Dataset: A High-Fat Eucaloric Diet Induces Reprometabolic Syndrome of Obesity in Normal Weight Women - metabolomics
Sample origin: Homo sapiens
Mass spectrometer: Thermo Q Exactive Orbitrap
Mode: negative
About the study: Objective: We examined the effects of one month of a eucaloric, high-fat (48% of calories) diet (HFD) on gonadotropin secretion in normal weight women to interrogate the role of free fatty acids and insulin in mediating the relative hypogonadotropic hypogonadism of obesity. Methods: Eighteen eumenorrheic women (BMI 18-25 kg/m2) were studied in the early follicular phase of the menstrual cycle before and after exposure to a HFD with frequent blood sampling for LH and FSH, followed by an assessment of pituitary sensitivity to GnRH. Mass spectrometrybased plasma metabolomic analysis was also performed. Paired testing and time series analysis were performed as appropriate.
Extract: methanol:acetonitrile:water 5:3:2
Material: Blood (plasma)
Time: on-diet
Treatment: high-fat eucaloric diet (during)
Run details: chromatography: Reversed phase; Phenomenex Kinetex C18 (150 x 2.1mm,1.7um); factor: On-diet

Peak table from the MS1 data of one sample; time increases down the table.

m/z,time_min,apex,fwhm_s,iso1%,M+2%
319.177,2.15,5.7e4,12,-,-
864.570,2.15,5.6e4,5,-,-
283.109,2.15,9.2e4,2,-,-
385.171,2.16,1.2e5,8,-,-
102.955,2.16,9.4e4,37,-,-
361.279,2.16,7.4e4,9,-,-
285.207,2.17,2.8e5,3,-,-
739.512,2.17,2.0e5,17,-,-
225.110,2.17,1.2e5,2,-,-
425.131,2.17,9.9e4,12,-,-
327.218,2.17,6.0e4,5,-,-
490.149,2.17,3.2e5,9,-,-
229.181,2.17,3.0e5,6,-,-
431.177,2.17,2.3e5,3,-,-
433.152,2.17,1.5e5,9,-,-
421.149,2.17,1.4e5,12,-,-
371.244,2.17,1.0e5,2,-,-
421.300,2.17,7.5e4,13,-,-
474.880,2.17,7.0e4,1,-,-
84.725,2.17,6.1e4,15,-,-
413.166,2.18,2.4e5,13,-,-
225.149,2.18,1.3e5,3,-,-
116.924,2.19,9.9e4,12,-,-
688.582,2.19,8.0e4,3,-,-
297.047,2.20,1.8e5,2,-,-
253.181,2.20,1.6e5,2,-,-
407.283,2.20,1.6e5,21,-,-
816.578,2.20,1.5e5,28,-,-
359.084,2.20,1.4e5,2,-,-
354.203,2.20,1.2e5,13,-,-
435.278,2.20,8.9e4,12,-,-
863.566,2.20,8.8e4,11,-,-
253.217,2.20,6.7e4,18,-,-
257.212,2.20,8.5e4,3,-,-
427.183,2.20,5.6e4,4,-,-
101.034,2.21,7.6e4,3,-,-
72.992,2.21,6.9e4,8,-,-
724.530,2.22,1.2e5,13,-,-
257.176,2.22,3.1e5,2,-,-
453.322,2.22,1.2e5,3,-,-
85.028,2.22,5.2e4,3,-,-
241.181,2.23,3.0e5,9,-,-
127.050,2.23,2.0e5,62,-,-
315.254,2.23,8.4e4,5,-,-
375.319,2.23,7.3e4,2,-,-
110.023,2.23,7.9e4,16,-,-
107.060,2.23,7.2e4,3,-,-
343.268,2.23,6.4e4,20,-,-
751.548,2.24,9.1e4,20,-,-
405.304,2.24,2.1e5,13,-,-
239.126,2.24,1.3e5,1,-,-
158.975,2.24,9.9e4,14,-,-
501.435,2.24,9.9e4,2,-,-
299.223,2.24,7.1e4,3,-,-
255.197,2.25,2.4e5,7,-,-
221.154,2.25,1.5e5,2,-,-
295.228,2.25,1.3e5,11,-,-
87.839,2.25,1.2e5,9,-,-
793.551,2.25,1.2e5,15,-,-
611.404,2.25,8.0e4,6,-,-
267.197,2.25,7.1e4,3,-,-
85.173,2.25,6.6e4,9,-,-
237.149,2.26,2.4e5,2,-,-
367.214,2.26,1.9e5,14,-,-
178.081,2.26,8.3e4,4,-,-
427.182,2.26,7.4e4,3,-,-
271.228,2.26,3.2e5,3,-,-
449.295,2.26,1.4e5,15,-,-
521.390,2.26,1.3e5,20,-,-
256.236,2.26,1.2e5,15,-,-
87.951,2.26,6.4e4,3,-,-
227.201,2.27,9.6e4,9,-,-
159.938,2.27,6.2e4,1,-,-
307.194,2.28,1.6e5,13,-,-
241.217,2.28,7.9e4,15,-,-
243.196,2.28,2.3e5,8,-,-
283.109,2.28,1.4e5,4,-,-
492.282,2.28,8.3e4,4,-,-
106.036,2.29,2.7e5,5,-,-
163.098,2.29,2.0e5,10,-,-
203.104,2.29,1.5e5,25,-,-
106.010,2.29,7.8e4,6,-,-
268.096,2.29,1.1e5,6,-,-
93.044,2.30,2.7e5,16,-,-
313.239,2.30,2.4e5,3,-,-
152.082,2.30,1.8e5,26,-,-
341.174,2.30,1.5e5,15,-,-
247.170,2.30,1.5e5,1,-,-
206.104,2.30,1.2e5,11,-,-
164.093,2.30,1.1e5,7,-,-
136.070,2.30,9.2e4,18,-,-
129.029,2.30,8.8e4,2,-,-
211.081,2.30,8.1e4,2,-,-
136.087,2.30,7.8e4,2,-,-
112.050,2.30,2.8e5,17,-,-
166.040,2.30,1.8e5,2,-,-
167.037,2.30,1.4e5,1,-,-
149.008,2.30,1.2e5,1,-,-
110.071,2.32,3.2e5,10,-,-
176.082,2.32,2.4e5,24,-,-
229.120,2.32,2.2e5,10,-,-
179.093,2.32,2.1e5,9,-,-
190.109,2.32,1.7e5,13,-,-
240.089,2.32,1.7e5,8,-,-
148.087,2.32,1.5e5,23,-,-
296.127,2.32,1.5e5,35,-,-
255.136,2.32,1.3e5,12,-,-
319.143,2.32,1.2e5,34,-,-
205.109,2.32,1.1e5,11,-,-
216.125,2.32,1.1e5,8,-,-
332.138,2.32,1.1e5,11,-,-
271.131,2.32,1.1e5,6,-,-
294.148,2.32,1.1e5,6,-,-
172.087,2.32,1.0e5,16,-,-
265.096,2.32,8.7e4,3,-,-
202.109,2.32,3.4e5,19,-,-
773.533,2.32,3.1e5,26,-,-
180.077,2.32,2.3e5,45,-,-
113.071,2.32,1.2e5,3,-,-
243.136,2.32,1.1e5,6,-,-
282.147,2.32,9.8e4,7,-,-
186.067,2.32,9.6e4,9,-,-
178.081,2.32,9.2e4,6,-,-
75.007,2.32,9.1e4,4,-,-
160.087,2.33,1.9e5,9,-,-
244.120,2.33,1.2e5,23,-,-
186.086,2.33,9.8e4,6,-,-
259.131,2.33,8.9e4,2,-,-
320.138,2.33,8.5e4,4,-,-
175.081,2.33,8.2e4,5,-,-
207.088,2.33,1.3e5,25,-,-
123.066,2.34,3.4e5,18,-,-
230.104,2.34,3.2e5,24,-,-
110.043,2.34,2.4e5,39,-,-
521.259,2.34,2.0e5,16,-,-
192.077,2.34,1.9e5,24,-,-
390.277,2.34,1.5e5,18,-,-
218.068,2.34,1.5e5,20,-,-
228.125,2.34,1.2e5,9,-,-
141.066,2.34,1.2e5,52,-,-
214.084,2.34,1.1e5,14,-,-
353.209,2.34,1.1e5,3,-,-
748.522,2.34,1.1e5,26,-,-
389.257,2.34,1.1e5,7,-,-
227.201,2.34,1.1e5,2,-,-
235.074,2.34,1.0e5,6,-,-
317.127,2.34,1.0e5,5,-,-
139.061,2.34,9.9e4,10,-,-
273.111,2.34,9.8e4,15,-,-
507.191,2.34,9.8e4,3,-,-
149.071,2.34,9.8e4,7,-,-
509.261,2.34,9.7e4,10,-,-
234.099,2.34,9.6e4,6,-,-
185.046,2.34,9.5e4,10,-,-
239.060,2.34,9.3e4,4,-,-
188.082,2.34,8.7e4,9,-,-
531.249,2.34,1.6e5,28,-,-
162.086,2.34,1.6e5,25,-,-
283.228,2.34,1.3e5,2,-,-
545.264,2.34,1.1e5,21,-,-
534.355,2.34,1.0e5,7,-,-
409.262,2.34,9.9e4,7,-,-
84.019,2.34,8.9e4,7,-,-
123.038,2.34,8.2e4,2,-,-
392.292,2.34,7.8e4,2,-,-
343.268,2.34,7.1e4,3,-,-
456.270,2.35,1.6e5,24,-,-
307.143,2.35,1.5e5,18,-,-
468.234,2.35,8.4e4,4,-,-
260.115,2.35,8.1e4,3,-,-
241.121,2.35,3.4e5,16,-,-
149.054,2.35,1.5e5,13,-,-
284.127,2.35,1.3e5,24,-,-
126.066,2.35,1.3e5,33,-,-
144.043,2.35,1.1e5,5,-,-
220.084,2.35,9.6e4,10,-,-
206.068,2.35,7.7e4,2,-,-
250.145,2.36,3.3e5,2,-,-
135.075,2.36,1.1e5,12,-,-
306.201,2.36,1.2e5,5,-,-
473.385,2.36,8.5e4,3,-,-
143.107,2.36,8.3e4,7,-,-
137.082,2.38,2.3e5,13,-,-
124.014,2.38,1.3e5,7,-,-
168.056,2.38,8.1e4,4,-,-
110.023,2.38,7.0e4,7,-,-
211.170,2.38,3.3e5,2,-,-
215.010,2.38,9.1e4,8,-,-
421.299,2.38,7.6e4,3,-,-
101.023,2.39,7.5e4,5,-,-
147.074,2.39,1.4e5,30,-,-
139.069,2.39,1.0e5,14,-,-
211.098,2.39,1.0e5,12,-,-
277.121,2.39,7.7e4,3,-,-
190.081,2.39,7.3e4,4,-,-
265.096,2.39,7.2e4,3,-,-
172.070,2.40,3.0e5,24,-,-
242.105,2.40,2.1e5,24,-,-
295.143,2.40,1.1e5,8,-,-
240.108,2.40,1.0e5,12,-,-
253.096,2.40,1.0e5,4,-,-
320.138,2.40,8.1e4,5,-,-
277.096,2.40,7.8e4,2,-,-
346.154,2.40,7.2e4,3,-,-
213.097,2.40,1.1e5,25,-,-
185.066,2.40,7.9e4,4,-,-
101.059,2.40,7.6e4,3,-,-
112.039,2.40,7.2e4,3,-,-
212.069,2.40,6.4e4,3,-,-
529.466,2.41,2.1e5,1,-,-
249.186,2.41,1.8e5,2,-,-
92.032,2.41,1.7e5,20,-,-
106.069,2.41,1.1e5,13,-,-
129.029,2.41,7.7e4,3,-,-
299.259,2.41,2.2e5,4,-,-
317.127,2.41,1.4e5,2,-,-
267.158,2.41,9.7e4,1,-,-
257.212,2.42,1.8e5,6,-,-
275.202,2.42,1.2e5,1,-,-
100.003,2.42,7.9e4,7,-,-
116.034,2.42,6.7e4,3,-,-
780.520,2.42,1.2e5,11,-,-
113.071,2.42,8.6e4,5,-,-
241.217,2.43,7.1e4,4,-,-
598.371,2.45,1.5e5,62,-,-
779.518,2.45,1.8e5,13,-,-
527.254,2.45,1.6e5,12,-,-
299.202,2.45,1.5e5,1,-,-
509.261,2.45,9.9e4,10,-,-
253.217,2.45,9.8e4,9,-,-
160.934,2.45,9.4e4,5,-,-
271.132,2.45,8.8e4,6,-,-
121.003,2.45,8.0e4,4,-,-
72.008,2.45,8.0e4,4,-,-
513.238,2.46,1.8e5,25,-,-
535.274,2.46,1.1e5,26,-,-
751.548,2.46,9.1e4,6,-,-
295.228,2.46,9.0e4,3,-,-
612.332,2.46,7.8e4,5,-,-
106.010,2.46,9.2e4,8,-,-
106.047,2.46,7.6e4,2,-,-
84.019,2.46,7.6e4,2,-,-
177.041,2.47,1.2e5,18,-,-
228.108,2.47,1.1e5,15,-,-
235.074,2.47,1.0e5,5,-,-
189.097,2.47,1.0e5,8,-,-
507.191,2.47,9.6e4,5,-,-
136.087,2.47,6.9e4,3,-,-
115.919,2.47,8.0e4,5,-,-
243.136,2.48,7.9e4,3,-,-
251.202,2.49,2.1e5,2,-,-
209.058,2.49,1.0e5,5,-,-
206.068,2.51,9.2e4,5,-,-
189.041,2.51,8.9e4,4,-,-
220.084,2.51,8.7e4,8,-,-
190.081,2.51,7.9e4,4,-,-
187.098,2.51,3.5e5,24,-,-
201.078,2.51,3.3e5,14,-,-
115.014,2.51,3.2e5,3,-,-
253.121,2.51,3.2e5,21,-,-
218.104,2.51,3.1e5,30,-,-
140.045,2.51,3.0e5,70,-,-
79.029,2.51,2.9e5,7,-,-
226.110,2.51,2.9e5,19,-,-
255.100,2.51,2.6e5,10,-,-
166.061,2.51,2.5e5,53,-,-
199.098,2.51,2.3e5,9,-,-
291.112,2.51,2.3e5,5,-,-
257.116,2.51,2.3e5,9,-,-
131.060,2.51,2.2e5,22,-,-
268.132,2.51,2.2e5,15,-,-
139.050,2.51,2.1e5,55,-,-
222.078,2.51,1.9e5,13,-,-
151.050,2.51,1.8e5,25,-,-
219.088,2.51,1.7e5,39,-,-
269.116,2.51,1.7e5,3,-,-
226.092,2.51,1.7e5,6,-,-
215.093,2.51,1.5e5,8,-,-
217.120,2.51,1.5e5,5,-,-
256.132,2.51,1.5e5,16,-,-
213.078,2.51,1.4e5,36,-,-
263.105,2.51,1.4e5,20,-,-
244.084,2.51,1.4e5,22,-,-
258.100,2.51,1.3e5,20,-,-
492.282,2.51,1.3e5,16,-,-
473.385,2.51,1.2e5,15,-,-
232.120,2.51,1.2e5,21,-,-
259.095,2.51,1.2e5,28,-,-
112.998,2.51,1.1e5,7,-,-
211.081,2.51,1.1e5,6,-,-
265.096,2.51,1.0e5,9,-,-
75.701,2.51,1.0e5,1,-,-
320.138,2.51,1.0e5,3,-,-
206.104,2.51,9.9e4,3,-,-
139.061,2.51,9.6e4,14,-,-
131.009,2.51,9.1e4,2,-,-
323.138,2.51,9.0e4,2,-,-
176.065,2.51,9.0e4,3,-,-
253.096,2.51,9.0e4,6,-,-
303.111,2.51,8.7e4,11,-,-
207.105,2.51,8.5e4,7,-,-
295.143,2.51,8.5e4,6,-,-
280.095,2.51,8.1e4,3,-,-
203.093,2.52,3.5e5,24,-,-
197.083,2.52,3.4e5,21,-,-
115.029,2.52,3.3e5,29,-,-
117.044,2.52,3.0e5,37,-,-
174.066,2.52,2.9e5,21,-,-
170.071,2.52,2.7e5,2,-,-
280.132,2.52,2.6e5,16,-,-
111.055,2.52,2.4e5,27,-,-
129.045,2.52,2.1e5,13,-,-
193.072,2.52,2.1e5,28,-,-
154.061,2.52,2.0e5,43,-,-
137.071,2.52,1.9e5,7,-,-
195.067,2.52,1.8e5,24,-,-
292.132,2.52,1.7e5,19,-,-
265.121,2.52,1.7e5,3,-,-
281.127,2.52,1.6e5,5,-,-
267.100,2.52,1.5e5,14,-,-
94.028,2.52,1.5e5,24,-,-
236.094,2.52,1.4e5,8,-,-
192.088,2.52,1.4e5,25,-,-
211.098,2.52,1.3e5,6,-,-
231.088,2.52,1.2e5,24,-,-
753.227,2.52,1.2e5,2,-,-
72.992,2.52,1.2e5,17,-,-
285.111,2.52,1.2e5,8,-,-
209.083,2.52,1.1e5,27,-,-
221.104,2.52,1.1e5,20,-,-
235.074,2.52,1.1e5,2,-,-
168.077,2.52,1.0e5,19,-,-
317.127,2.52,9.9e4,5,-,-
112.039,2.52,9.8e4,4,-,-
205.109,2.52,9.5e4,6,-,-
110.023,2.52,9.2e4,5,-,-
281.116,2.52,9.1e4,3,-,-
309.122,2.52,8.6e4,5,-,-
216.125,2.52,8.5e4,2,-,-
141.019,2.52,8.4e4,7,-,-
262.085,2.52,7.7e4,6,-,-
127.014,2.52,7.3e4,5,-,-
534.409,2.53,2.5e5,58,-,-
471.263,2.53,2.5e5,11,-,-
271.228,2.53,2.2e5,6,-,-
375.269,2.53,1.5e5,16,-,-
389.257,2.53,1.1e5,5,-,-
607.513,2.53,2.6e5,2,-,-
323.223,2.53,1.9e5,2,-,-
345.205,2.53,1.9e5,2,-,-
593.373,2.53,1.4e5,29,-,-
465.359,2.53,1.0e5,3,-,-
405.304,2.53,8.4e4,2,-,-
373.278,2.54,8.3e4,6,-,-
224.069,2.55,7.5e4,6,-,-
611.330,2.55,2.0e5,33,-,-
171.102,2.55,1.9e5,3,-,-
116.923,2.55,1.7e5,21,-,-
392.283,2.55,1.2e5,7,-,-
75.007,2.55,1.1e5,2,-,-
347.263,2.55,1.0e5,8,-,-
831.675,2.55,1.0e5,3,-,-
234.099,2.55,7.2e4,4,-,-
597.368,2.56,3.0e5,57,-,-
190.061,2.56,1.6e5,23,-,-
239.202,2.56,1.5e5,3,-,-
361.278,2.56,1.1e5,27,-,-
139.069,2.56,8.1e4,6,-,-
481.302,2.56,8.0e4,7,-,-
72.008,2.56,8.0e4,8,-,-
579.358,2.56,2.8e5,11,-,-
533.352,2.56,2.7e5,53,-,-
611.384,2.56,1.7e5,51,-,-
687.579,2.56,1.6e5,31,65,-
507.191,2.56,9.6e4,7,-,-
449.295,2.56,9.3e4,4,-,-
443.317,2.56,8.2e4,5,-,-
377.274,2.57,2.1e5,28,-,-
326.188,2.57,1.3e5,10,-,-
657.335,2.57,1.2e5,62,-,-
214.084,2.57,9.8e4,4,-,-
109.003,2.57,9.6e4,4,-,-
157.086,2.57,9.5e4,3,-,-
100.003,2.57,9.3e4,2,-,-
112.039,2.57,8.0e4,2,-,-
84.021,2.57,8.0e4,2,-,-
101.059,2.57,7.9e4,3,-,-
203.068,2.57,7.7e4,3,-,-
793.551,2.58,9.2e4,7,-,-
186.067,2.58,8.0e4,2,-,-
116.923,2.59,2.2e5,11,-,-
290.116,2.59,1.3e5,22,-,-
140.939,2.59,8.2e4,6,-,-
209.058,2.59,7.8e4,8,-,-
108.032,2.59,6.8e4,5,-,-
106.047,2.59,6.6e4,2,-,-
66.016,2.59,6.3e4,4,-,-
128.024,2.59,6.3e4,2,-,-
256.132,2.59,1.2e5,31,-,-
612.332,2.59,9.4e4,14,-,-
